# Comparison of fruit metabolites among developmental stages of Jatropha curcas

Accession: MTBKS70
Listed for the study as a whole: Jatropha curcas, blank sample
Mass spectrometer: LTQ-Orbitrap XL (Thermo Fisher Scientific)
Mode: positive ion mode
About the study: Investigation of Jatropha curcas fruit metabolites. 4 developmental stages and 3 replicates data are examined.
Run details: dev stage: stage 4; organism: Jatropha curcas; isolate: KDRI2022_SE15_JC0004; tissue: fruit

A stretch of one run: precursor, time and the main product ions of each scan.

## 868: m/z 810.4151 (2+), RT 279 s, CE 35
ProductMz	308.257	666.216	666.960	679.621	680.379	722.309	722.991	723.967	727.712	728.367	736.743	737.535	788.272	788.942	794.190	801.460	802.278	994.404	995.436	1065.325	1066.368	1067.439	1164.427	1165.498	1166.501	1221.529	1222.522	1223.628
norm. int.	23	135	42	36	618	39	136	21	28	23	1000	224	138	62	33	29	602	37	36	55	78	25	119	196	55	51	86	23

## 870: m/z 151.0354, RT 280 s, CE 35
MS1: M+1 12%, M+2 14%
ProductMz	109.985	110.984	127.959	130.374	139.416
norm. int.	1000	80	47	24	14

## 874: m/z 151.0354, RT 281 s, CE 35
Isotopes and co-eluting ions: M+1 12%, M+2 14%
ProductMz	111.983	129.862
norm. int.	1000	54

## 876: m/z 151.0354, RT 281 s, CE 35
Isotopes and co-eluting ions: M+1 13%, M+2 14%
ProductMz	109.952	111.081	127.919	130.406	139.213
norm. int.	1000	74	46	14	10

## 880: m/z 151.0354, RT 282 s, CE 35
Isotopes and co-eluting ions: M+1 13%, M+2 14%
ProductMz	111.121	112.025	129.989
norm. int.	65	1000	50

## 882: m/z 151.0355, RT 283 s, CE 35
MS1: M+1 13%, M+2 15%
ProductMz	109.976	110.982	127.875
norm. int.	1000	75	43

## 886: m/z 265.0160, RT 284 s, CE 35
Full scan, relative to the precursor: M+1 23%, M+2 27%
ProductMz	223.876	241.683
norm. int.	1000	148

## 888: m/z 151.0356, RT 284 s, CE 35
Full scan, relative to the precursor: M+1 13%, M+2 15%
ProductMz	109.972	111.073	127.902
norm. int.	1000	112	51

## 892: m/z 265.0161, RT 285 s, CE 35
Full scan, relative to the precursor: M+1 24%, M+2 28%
ProductMz	223.911	241.670
norm. int.	1000	177

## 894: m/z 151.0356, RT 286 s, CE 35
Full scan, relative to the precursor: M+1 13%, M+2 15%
ProductMz	110.015	110.967	127.896	130.525
norm. int.	1000	102	47	11

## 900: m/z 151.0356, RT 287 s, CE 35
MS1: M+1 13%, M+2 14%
ProductMz	109.984	111.023	127.901	130.384
norm. int.	1000	104	48	13

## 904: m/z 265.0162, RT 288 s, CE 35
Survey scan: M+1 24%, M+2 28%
ProductMz	223.907	241.674
norm. int.	1000	173

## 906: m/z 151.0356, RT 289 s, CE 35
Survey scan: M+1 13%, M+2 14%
ProductMz	109.967	110.964	127.893	130.524
norm. int.	1000	93	45	12

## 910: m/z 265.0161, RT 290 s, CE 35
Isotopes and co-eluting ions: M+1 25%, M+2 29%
ProductMz	223.878	241.690
norm. int.	1000	172

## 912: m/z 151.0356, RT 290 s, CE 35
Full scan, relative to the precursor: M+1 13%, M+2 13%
ProductMz	109.975	111.004	127.821
norm. int.	1000	102	49

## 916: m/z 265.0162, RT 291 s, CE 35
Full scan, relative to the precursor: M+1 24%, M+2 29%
ProductMz	223.961	241.692
norm. int.	1000	138

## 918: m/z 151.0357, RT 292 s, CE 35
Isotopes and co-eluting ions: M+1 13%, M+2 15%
ProductMz	109.968	111.011	127.953
norm. int.	1000	96	48

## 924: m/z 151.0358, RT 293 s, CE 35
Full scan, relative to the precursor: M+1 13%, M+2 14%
ProductMz	109.961	110.957	127.837
norm. int.	1000	86	48

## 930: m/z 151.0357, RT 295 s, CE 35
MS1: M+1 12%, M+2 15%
ProductMz	109.972	110.970	127.897	130.469
norm. int.	1000	105	51	16

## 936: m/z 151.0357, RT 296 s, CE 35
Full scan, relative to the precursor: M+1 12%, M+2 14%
ProductMz	109.989	111.038	128.029
norm. int.	1000	96	46

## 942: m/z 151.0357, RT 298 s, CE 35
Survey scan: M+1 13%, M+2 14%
ProductMz	109.985	110.973	127.853
norm. int.	1000	106	53

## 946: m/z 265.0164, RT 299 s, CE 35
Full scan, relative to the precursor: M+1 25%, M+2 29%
ProductMz	223.922	241.681
norm. int.	1000	166

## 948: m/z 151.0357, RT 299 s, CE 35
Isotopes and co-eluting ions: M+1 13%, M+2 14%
ProductMz	110.006	111.000	127.894	130.455
norm. int.	1000	59	40	12

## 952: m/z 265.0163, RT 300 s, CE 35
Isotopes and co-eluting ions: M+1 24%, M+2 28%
ProductMz	223.925	241.676
norm. int.	1000	179

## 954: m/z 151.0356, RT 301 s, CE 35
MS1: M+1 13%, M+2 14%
ProductMz	109.961	111.002	127.875	130.449
norm. int.	1000	55	39	12

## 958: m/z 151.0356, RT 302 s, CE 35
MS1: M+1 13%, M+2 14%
ProductMz	111.961	129.888
norm. int.	1000	48

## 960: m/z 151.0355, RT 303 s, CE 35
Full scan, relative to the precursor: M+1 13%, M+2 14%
ProductMz	110.003	111.015	127.898
norm. int.	1000	80	52

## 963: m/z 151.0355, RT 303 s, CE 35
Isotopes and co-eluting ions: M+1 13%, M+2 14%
ProductMz	108.076	109.972	111.064	112.030	112.995	128.943	129.988	134.860
norm. int.	23	182	1000	849	19	44	44	19

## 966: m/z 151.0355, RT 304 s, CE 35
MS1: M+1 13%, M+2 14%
ProductMz	109.996	111.050	127.911
norm. int.	1000	41	34

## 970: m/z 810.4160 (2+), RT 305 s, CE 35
ProductMz	308.185	439.158	456.200	538.289	555.260	626.217	666.083	679.800	680.459	722.607	728.019	736.554	737.381	787.825	788.573	793.371	801.749	802.418	994.333	995.349	1065.435	1066.406	1164.417	1165.532	1166.550	1221.466	1222.482	1358.523
norm. int.	24	17	18	19	18	15	143	343	274	163	28	1000	98	103	75	57	343	99	49	19	100	50	210	128	18	80	50	16

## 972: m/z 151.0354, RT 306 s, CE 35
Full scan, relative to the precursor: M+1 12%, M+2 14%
ProductMz	105.919	110.006	111.012	127.903
norm. int.	13	1000	87	43

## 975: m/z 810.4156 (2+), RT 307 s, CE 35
ProductMz	308.150	439.043	456.212	665.864	666.600	679.775	680.508	681.495	722.352	723.070	727.722	728.565	736.593	737.573	787.774	788.570	793.220	794.053	801.711	802.502	994.345	1065.415	1066.504	1164.572	1165.551	1166.483	1221.510	1222.517
norm. int.	24	18	19	68	95	275	283	29	78	63	47	24	1000	155	61	95	55	40	96	23	46	65	42	177	103	34	75	51

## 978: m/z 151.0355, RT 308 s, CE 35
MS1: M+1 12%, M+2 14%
ProductMz	106.052	108.027	109.950	110.982	127.898	131.955	133.037
norm. int.	20	10	1000	64	50	11	11

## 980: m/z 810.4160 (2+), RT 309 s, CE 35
ProductMz	308.126	456.226	538.250	666.035	666.935	680.110	681.094	722.327	723.206	727.633	728.376	736.278	737.196	788.146	793.053	794.027	801.370	801.989	994.485	995.468	1065.406	1066.518	1164.465	1165.474	1166.524	1221.471	1222.499	1358.527
norm. int.	44	49	29	216	48	820	186	123	137	51	34	859	1000	247	72	85	67	167	63	46	110	66	295	158	75	117	88	29

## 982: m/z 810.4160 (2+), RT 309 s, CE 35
ProductMz	308.199	456.199	538.194	665.780	666.507	679.789	680.517	722.335	723.093	727.980	736.258	737.031	788.261	788.902	793.118	793.941	801.763	802.416	994.379	995.424	1065.417	1066.438	1164.456	1165.459	1166.444	1221.521	1222.534	1223.541
norm. int.	29	25	21	42	118	193	496	55	125	38	322	1000	144	59	34	48	248	391	33	34	69	76	140	208	63	73	83	29

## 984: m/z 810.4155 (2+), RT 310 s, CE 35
ProductMz	308.266	456.146	666.090	667.015	671.280	680.066	681.108	722.565	723.597	727.304	728.152	736.309	737.111	787.858	788.514	793.223	794.100	801.775	802.438	994.320	1065.396	1066.488	1164.466	1165.484	1166.589	1221.463	1222.414	1223.720
norm. int.	34	33	190	36	35	877	145	205	48	36	61	1000	875	174	149	64	78	219	45	67	123	76	313	166	95	133	91	42

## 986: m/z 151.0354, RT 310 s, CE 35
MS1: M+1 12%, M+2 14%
ProductMz	104.126	105.898	107.987	109.982	110.991	127.948	132.001	132.993
norm. int.	14	33	16	1000	63	53	17	23

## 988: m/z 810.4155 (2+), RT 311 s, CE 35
ProductMz	308.263	666.196	666.919	679.953	680.587	681.459	722.752	723.617	728.150	736.760	737.551	788.531	793.609	794.364	801.828	802.523	994.376	995.307	1065.400	1066.329	1067.341	1164.378	1165.476	1166.516	1221.657	1222.510	1223.451	1359.633
norm. int.	24	144	41	267	376	28	122	42	41	1000	234	185	41	27	161	402	26	33	50	86	33	105	201	61	63	93	29	16

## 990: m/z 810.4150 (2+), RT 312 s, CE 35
ProductMz	308.232	666.039	667.007	679.775	680.496	681.421	722.571	723.498	727.732	736.541	737.532	787.816	788.623	793.126	794.089	801.462	802.064	994.355	995.409	1065.404	1066.419	1163.849	1164.460	1165.457	1166.505	1221.466	1222.438	1223.459
norm. int.	28	113	33	273	280	27	116	30	44	1000	209	69	90	61	32	64	89	28	21	80	42	22	161	88	52	87	47	21

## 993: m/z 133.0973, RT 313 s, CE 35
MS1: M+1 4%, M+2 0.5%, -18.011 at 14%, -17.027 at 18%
ProductMz	70.027	86.031	87.971	97.080	115.071	116.045	117.024
norm. int.	13	16	23	16	1000	768	10

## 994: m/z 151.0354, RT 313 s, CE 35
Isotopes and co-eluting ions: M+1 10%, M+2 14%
ProductMz	78.990	107.059	109.975	127.887	133.002
norm. int.	31	12	1000	41	28

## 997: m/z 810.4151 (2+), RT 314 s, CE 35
ProductMz	308.184	456.273	538.135	666.028	666.990	679.802	680.503	681.517	722.266	723.104	727.650	736.355	737.053	737.879	788.078	789.060	793.154	794.103	801.766	802.569	994.386	1065.398	1066.495	1164.504	1165.458	1166.461	1221.476	1222.433
norm. int.	48	43	44	217	50	518	530	61	112	149	47	1000	890	81	239	70	114	61	213	45	73	131	91	310	191	76	145	102

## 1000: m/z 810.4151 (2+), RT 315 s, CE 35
ProductMz	308.182	456.155	666.190	667.023	679.811	680.493	722.735	723.553	727.735	736.067	736.730	737.516	780.103	788.231	789.054	793.614	802.128	803.059	994.386	995.340	1065.452	1066.455	1164.438	1165.472	1166.497	1221.435	1222.487	1223.485
norm. int.	32	24	169	29	184	538	158	41	25	103	1000	219	25	172	49	76	624	40	47	33	82	75	151	207	54	69	102	33

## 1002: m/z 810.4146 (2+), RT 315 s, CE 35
ProductMz	308.144	439.111	456.158	666.050	667.113	680.035	680.899	681.591	722.651	723.663	728.050	736.582	737.511	788.164	789.480	792.792	793.529	794.373	801.775	994.369	1065.387	1066.520	1164.411	1165.492	1166.476	1221.461	1222.502	1223.601
norm. int.	25	20	20	141	37	524	77	31	142	41	34	1000	196	199	23	27	44	23	143	29	88	37	179	99	41	69	50	25

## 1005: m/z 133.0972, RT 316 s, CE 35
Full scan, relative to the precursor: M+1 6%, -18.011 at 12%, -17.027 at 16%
ProductMz	86.095	87.960	88.989	106.083	115.067	116.056
norm. int.	16	31	11	19	1000	772

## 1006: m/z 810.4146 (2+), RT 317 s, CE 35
ProductMz	308.197	456.224	666.085	666.961	679.659	680.354	722.722	723.517	728.133	736.682	737.533	787.783	788.403	789.162	793.146	794.125	801.774	802.477	994.347	995.482	1065.427	1066.403	1164.444	1165.537	1166.465	1221.447	1222.538	1223.506
norm. int.	36	24	147	40	77	609	159	30	33	1000	194	41	116	46	46	41	302	347	48	29	72	68	178	180	57	57	75	24

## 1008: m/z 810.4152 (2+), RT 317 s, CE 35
ProductMz	308.236	439.081	456.181	665.751	666.619	679.797	680.593	722.594	723.534	727.810	728.506	736.286	737.057	787.889	788.522	793.227	794.061	801.372	802.006	994.434	1065.412	1066.440	1164.409	1165.491	1166.579	1221.438	1222.479	1223.562
norm. int.	35	28	29	128	124	417	516	215	40	33	31	838	1000	145	138	60	56	93	232	49	102	80	320	179	61	111	78	31

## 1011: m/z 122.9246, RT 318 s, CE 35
ProductMz	60.033	62.082	78.908	80.053	81.075	81.977	83.963	86.000	88.014	93.027	94.033	95.937	98.978	101.132	102.089	104.024	105.049	106.118	110.913	113.863
norm. int.	39	370	165	189	518	204	97	34	385	26	23	32	307	98	244	1000	72	27	132	352

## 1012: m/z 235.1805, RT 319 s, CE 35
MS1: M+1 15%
ProductMz	86.090	87.079	166.078	219.252
norm. int.	1000	538	57	13

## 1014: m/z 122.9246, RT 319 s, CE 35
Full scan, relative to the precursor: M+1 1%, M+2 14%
ProductMz	60.922	81.940	88.986	90.056	97.091	102.038	104.125	114.078
norm. int.	1000	169	102	102	211	116	636	68

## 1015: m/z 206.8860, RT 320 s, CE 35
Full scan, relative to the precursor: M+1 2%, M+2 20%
ProductMz	122.917
norm. int.	1000
